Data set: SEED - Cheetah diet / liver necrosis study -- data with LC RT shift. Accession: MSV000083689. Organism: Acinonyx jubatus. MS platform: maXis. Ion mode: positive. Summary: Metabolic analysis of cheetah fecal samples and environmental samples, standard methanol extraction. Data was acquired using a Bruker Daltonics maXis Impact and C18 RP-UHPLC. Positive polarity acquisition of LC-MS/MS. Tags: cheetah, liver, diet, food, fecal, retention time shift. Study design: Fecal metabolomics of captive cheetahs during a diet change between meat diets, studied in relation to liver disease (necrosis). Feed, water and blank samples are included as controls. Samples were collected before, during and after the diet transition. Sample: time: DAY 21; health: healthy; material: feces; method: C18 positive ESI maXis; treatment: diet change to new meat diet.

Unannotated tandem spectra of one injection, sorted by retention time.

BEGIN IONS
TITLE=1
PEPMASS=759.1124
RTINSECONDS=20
622.0286 100
121.0643 33
138.0917 19
623.0320 16
END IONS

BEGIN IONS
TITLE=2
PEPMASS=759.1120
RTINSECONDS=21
622.0287 100
121.0643 39
138.0910 15
623.0305 13
END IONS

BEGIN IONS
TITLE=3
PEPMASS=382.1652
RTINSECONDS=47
184.0277 100
202.0385 89
220.0488 28
283.0964 16
156.0331 9
84.9607 8
203.0414 8
185.0310 7
174.0435 6
138.0234 5
END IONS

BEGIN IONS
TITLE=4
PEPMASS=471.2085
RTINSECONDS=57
223.0722 100
195.0771 53
294.1437 13
132.0640 12
153.1003 8
161.0695 8
196.0782 7
224.0736 7
265.1149 5
209.1324 4
END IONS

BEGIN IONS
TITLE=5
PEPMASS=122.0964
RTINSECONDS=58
103.0540 100
105.0698 99
79.0541 36
77.0387 27
106.0727 15
105.0452 14
104.0567 13
95.0493 9
78.0415 5
END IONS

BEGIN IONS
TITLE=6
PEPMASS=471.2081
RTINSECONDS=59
223.0713 100
195.0771 68
132.0651 22
224.0760 21
196.0790 10
237.1212 7
166.0465 7
110.0693 6
120.0432 5
END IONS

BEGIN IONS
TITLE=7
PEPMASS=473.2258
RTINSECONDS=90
223.0724 100
195.0763 64
224.0724 13
294.1461 8
425.9008 6
225.0729 5
END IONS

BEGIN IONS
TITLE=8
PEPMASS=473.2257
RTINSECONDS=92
223.0703 100
195.0759 30
224.0759 12
116.0727 11
196.0822 9
322.1396 8
294.1405 6
276.1312 5
END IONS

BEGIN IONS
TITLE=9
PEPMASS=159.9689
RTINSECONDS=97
144.0800 100
143.0731 37
117.0687 27
145.0844 11
103.0544 11
115.0549 11
91.0553 9
127.0533 6
155.0584 5
116.0560 5
END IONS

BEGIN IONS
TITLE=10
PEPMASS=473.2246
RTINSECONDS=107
223.0714 100
195.0759 71
116.0719 14
294.1472 14
322.1386 12
224.0716 12
213.0867 8
122.0610 6
232.1480 6
END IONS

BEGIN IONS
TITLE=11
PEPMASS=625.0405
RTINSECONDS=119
622.0284 100
623.0314 17
540.0063 11
END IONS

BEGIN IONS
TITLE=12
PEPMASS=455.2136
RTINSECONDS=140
223.0714 100
195.0769 86
224.0726 12
294.1480 10
196.0799 9
116.0677 7
167.0853 6
213.0887 5
133.0741 4
166.0548 4
72.0816 4
122.0611 4
322.1442 4
END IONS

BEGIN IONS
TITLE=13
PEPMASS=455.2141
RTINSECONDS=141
223.0710 100
195.0764 93
116.0721 14
294.1439 13
224.0739 10
196.0810 10
322.1381 8
166.0507 6
END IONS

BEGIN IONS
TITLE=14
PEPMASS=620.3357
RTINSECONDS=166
540.0063 100
558.0183 39
477.9886 36
455.9889 24
393.9707 21
475.9930 20
413.9795 14
415.9726 13
331.9539 13
541.0096 12
353.9564 7
351.9604 7
457.9820 7
289.9447 7
END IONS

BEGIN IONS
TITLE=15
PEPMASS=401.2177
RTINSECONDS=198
110.0679 100
129.1012 96
120.0825 76
86.0950 69
115.9598 64
351.1664 50
141.0722 48
251.1440 45
367.1938 43
84.0810 43
153.1033 43
358.1718 43
136.0737 40
196.0989 39
END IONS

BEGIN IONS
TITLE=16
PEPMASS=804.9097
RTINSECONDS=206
404.1942 100
489.2810 82
588.3138 79
546.2887 78
318.1797 74
233.1635 68
173.0915 67
517.2779 59
788.4352 48
257.1258 47
261.1590 45
689.3648 40
528.2789 39
120.0800 38
END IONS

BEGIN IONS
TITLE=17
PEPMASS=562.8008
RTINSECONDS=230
215.1391 100
216.1415 15
214.1209 12
70.0659 8
172.0726 7
241.0931 7
259.1069 7
217.0802 6
183.1495 6
370.1382 6
120.0814 5
155.0457 4
END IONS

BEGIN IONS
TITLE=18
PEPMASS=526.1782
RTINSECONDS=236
503.1627 100
485.1523 62
504.1674 27
486.1587 12
387.1853 8
487.1529 8
405.1925 8
505.1670 8
423.2096 7
369.1773 5
120.0808 5
467.1436 4
END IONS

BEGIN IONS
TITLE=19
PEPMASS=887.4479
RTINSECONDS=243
217.1178 100
218.1218 11
283.1408 11
352.1589 11
172.1057 5
339.2045 5
720.3488 5
468.2416 5
277.1554 5
469.2483 4
155.0818 4
316.1875 4
729.3525 4
END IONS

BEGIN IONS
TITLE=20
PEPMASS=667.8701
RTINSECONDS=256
229.1550 100
230.1593 17
70.0652 10
169.1342 9
183.1487 9
211.1434 8
172.0722 6
407.2662 5
217.0818 5
197.1290 4
241.0938 4
END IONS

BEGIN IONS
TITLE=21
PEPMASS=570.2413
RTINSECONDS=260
570.2426 100
567.3516 18
552.2274 11
120.0797 10
180.1025 8
303.1734 7
212.1024 6
227.1761 6
147.1174 5
568.3512 5
243.1719 5
297.1337 4
199.1784 4
229.1371 4
END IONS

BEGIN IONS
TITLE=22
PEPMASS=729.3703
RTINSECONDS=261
217.1374 100
172.1144 27
245.1318 26
202.0827 20
407.2663 14
294.1853 13
346.1269 12
349.1518 11
218.1384 11
262.1236 9
606.2729 9
197.1318 9
522.2880 8
229.1291 7
END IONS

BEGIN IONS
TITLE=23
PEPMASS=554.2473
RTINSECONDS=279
554.2454 100
536.2336 16
551.3715 13
500.2186 12
552.3531 8
165.0906 7
229.1521 6
537.2427 5
484.2481 4
377.2849 4
552.2422 4
END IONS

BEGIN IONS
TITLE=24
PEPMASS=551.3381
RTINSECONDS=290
551.3371 100
426.3229 76
413.2659 55
355.2633 44
549.3387 42
339.2524 26
425.3378 22
427.3272 20
85.0271 17
301.2369 17
144.1030 15
126.0213 13
549.4037 13
414.2598 13
END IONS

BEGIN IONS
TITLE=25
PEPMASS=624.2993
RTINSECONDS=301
622.0297 100
540.0070 11
477.9892 4
END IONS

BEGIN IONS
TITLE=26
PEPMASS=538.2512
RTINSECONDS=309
538.2519 100
520.2427 20
502.2303 15
521.2421 6
503.2404 3
522.2446 2
535.3502 1
END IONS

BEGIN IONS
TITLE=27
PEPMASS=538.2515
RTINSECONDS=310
538.2520 100
520.2418 23
502.2339 16
503.2348 6
521.2390 3
535.3591 2
503.3004 2
148.0011 1
522.2450 1
504.2800 1
95.0819 1
269.1940 1
237.1091 1
279.1721 1
END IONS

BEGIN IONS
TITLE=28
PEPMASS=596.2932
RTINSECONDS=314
596.2938 100
594.2756 20
578.2828 12
538.2610 4
483.3474 3
526.2996 3
579.2806 2
165.0887 2
299.1425 2
576.2697 2
208.0635 2
560.3344 2
544.3042 2
END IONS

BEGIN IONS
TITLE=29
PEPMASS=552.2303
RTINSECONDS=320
493.1930 100
413.2367 91
511.2043 81
395.2267 68
529.2127 31
431.2475 29
414.2421 29
494.1981 27
512.2064 27
396.2303 23
530.2148 14
432.2512 13
513.2082 7
495.2016 7
END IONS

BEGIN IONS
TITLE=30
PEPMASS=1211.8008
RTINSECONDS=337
819.5093 100
820.5155 52
821.5230 51
822.5283 21
823.5327 8
435.2489 8
817.4893 5
824.5381 4
END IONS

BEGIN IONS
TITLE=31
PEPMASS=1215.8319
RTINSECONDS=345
823.5392 100
824.5430 51
825.5456 14
END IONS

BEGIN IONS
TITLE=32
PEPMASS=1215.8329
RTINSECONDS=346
823.5403 100
824.5439 50
821.5245 36
822.5281 19
825.5472 14
END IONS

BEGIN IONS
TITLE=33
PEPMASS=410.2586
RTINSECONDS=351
355.2635 100
309.2576 94
337.2486 49
310.2640 36
145.1003 35
215.1797 32
147.1149 31
149.1315 30
373.2750 28
199.1495 28
121.1001 28
163.1486 25
161.1336 24
372.2604 24
END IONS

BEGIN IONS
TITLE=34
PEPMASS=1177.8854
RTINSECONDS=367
357.2795 100
358.2825 47
375.2896 32
785.5925 25
786.5958 14
339.2688 11
376.2930 9
359.2858 6
767.5820 5
END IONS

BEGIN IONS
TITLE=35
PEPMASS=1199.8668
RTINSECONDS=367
415.2827 100
416.2864 26
807.5745 17
433.2930 12
808.5782 9
417.2894 4
END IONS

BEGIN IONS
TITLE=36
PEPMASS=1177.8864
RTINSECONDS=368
357.2797 100
358.2828 54
375.2898 35
785.5933 26
786.5967 14
339.2690 14
376.2932 9
359.2858 7
767.5830 5
END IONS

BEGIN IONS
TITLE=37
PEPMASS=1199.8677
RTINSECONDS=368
415.2826 100
416.2860 26
807.5742 17
433.2932 12
808.5782 10
413.2670 9
END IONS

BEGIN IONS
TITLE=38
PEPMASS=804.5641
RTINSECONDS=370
413.2668 100
415.2819 45
414.2704 24
357.2793 12
416.2856 7
433.2927 5
END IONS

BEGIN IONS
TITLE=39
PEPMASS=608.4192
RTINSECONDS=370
357.2789 100
447.2425 71
429.2316 56
410.2587 45
358.2814 30
431.2469 23
449.2546 23
355.2637 19
448.2456 17
411.2645 17
410.7595 16
430.2351 14
401.2528 14
402.2610 13
END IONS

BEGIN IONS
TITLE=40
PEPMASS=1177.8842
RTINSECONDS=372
357.2795 100
358.2833 31
375.2900 20
785.5936 12
339.2698 7
786.5960 6
376.2944 5
END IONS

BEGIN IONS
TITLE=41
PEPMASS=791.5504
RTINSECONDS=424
451.2732 100
415.2522 53
791.5538 51
433.2644 49
452.2760 18
416.2560 18
434.2714 14
397.2492 10
301.1414 5
END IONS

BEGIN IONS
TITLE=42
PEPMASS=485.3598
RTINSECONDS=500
485.3611 100
END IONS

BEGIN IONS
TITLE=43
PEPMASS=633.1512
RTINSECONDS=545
633.1511 100
223.0647 11
357.0664 9
631.4514 7
355.0659 6
225.0507 6
329.2468 6
123.0419 5
184.8862 5
181.0852 4
415.2843 4
END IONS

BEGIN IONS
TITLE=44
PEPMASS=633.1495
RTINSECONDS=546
633.1502 100
357.0663 9
281.0533 5
356.0732 5
355.0638 4
226.0654 4
287.0049 4
299.0589 4
223.0661 4
323.1371 3
224.0648 3
123.0417 3
END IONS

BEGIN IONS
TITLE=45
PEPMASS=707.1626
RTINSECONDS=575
707.1675 100
357.0662 4
431.0888 3
284.8117 3
223.0608 3
355.0721 3
356.0686 2
705.4574 2
286.0129 2
184.8925 2
END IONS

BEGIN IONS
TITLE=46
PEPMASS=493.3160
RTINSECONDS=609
493.3106 100
318.7922 21
408.7846 11
363.7978 8
351.1437 8
491.3391 7
491.2920 7
167.0667 7
137.0572 6
336.7988 6
209.0765 6
190.9029 6
426.8028 6
267.1220 5
END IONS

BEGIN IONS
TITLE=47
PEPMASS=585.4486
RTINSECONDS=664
585.4495 100
582.3725 17
123.0420 15
529.3927 7
177.0864 7
195.0990 7
137.0580 6
222.1228 5
191.0290 5
583.3285 5
209.0809 4
147.0130 4
583.2811 4
181.0826 4
END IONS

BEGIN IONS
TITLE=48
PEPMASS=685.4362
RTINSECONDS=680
685.4360 100
END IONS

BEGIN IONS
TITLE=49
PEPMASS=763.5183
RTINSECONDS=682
101.0709 100
216.9235 19
226.9515 14
158.9651 9
125.0206 5
205.0480 4
162.9949 4
59.0623 4
END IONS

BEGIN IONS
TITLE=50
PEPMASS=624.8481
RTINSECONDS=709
622.0296 100
623.0314 17
540.0058 10
158.9655 5
226.9521 5
END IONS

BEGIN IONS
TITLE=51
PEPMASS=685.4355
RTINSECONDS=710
685.4373 100
226.9530 10
683.4413 9
158.9626 5
123.0403 5
683.3828 4
683.6154 4
90.9758 4
107.9671 3
179.0692 3
295.1442 3
237.1071 3
311.1456 3
209.0799 3
END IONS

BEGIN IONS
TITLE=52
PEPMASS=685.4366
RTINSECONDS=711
685.4360 100
226.9516 10
216.9193 9
158.9643 8
237.1098 6
683.4410 6
132.9869 3
253.0972 3
391.2124 3
123.0368 3
252.8725 3
148.9802 3
END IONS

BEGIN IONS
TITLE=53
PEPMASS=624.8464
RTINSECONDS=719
622.0298 100
623.0300 14
540.0072 10
226.9525 6
216.9221 5
END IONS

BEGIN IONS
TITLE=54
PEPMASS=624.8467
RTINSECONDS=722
622.0280 100
623.0307 16
540.0085 11
158.9653 6
226.9526 6
216.9233 5
477.9860 5
END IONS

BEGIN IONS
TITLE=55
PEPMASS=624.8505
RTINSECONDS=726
622.0283 100
623.0331 17
540.0075 13
226.9528 6
477.9932 5
558.0199 5
216.9219 4
END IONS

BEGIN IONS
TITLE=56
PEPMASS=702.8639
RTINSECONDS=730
226.9515 100
158.9646 25
362.9265 13
90.9768 7
430.9135 7
294.9392 6
END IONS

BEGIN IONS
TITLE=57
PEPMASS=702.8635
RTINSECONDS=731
226.9518 100
158.9646 27
362.9278 15
90.9772 7
294.9398 5
430.9143 4
END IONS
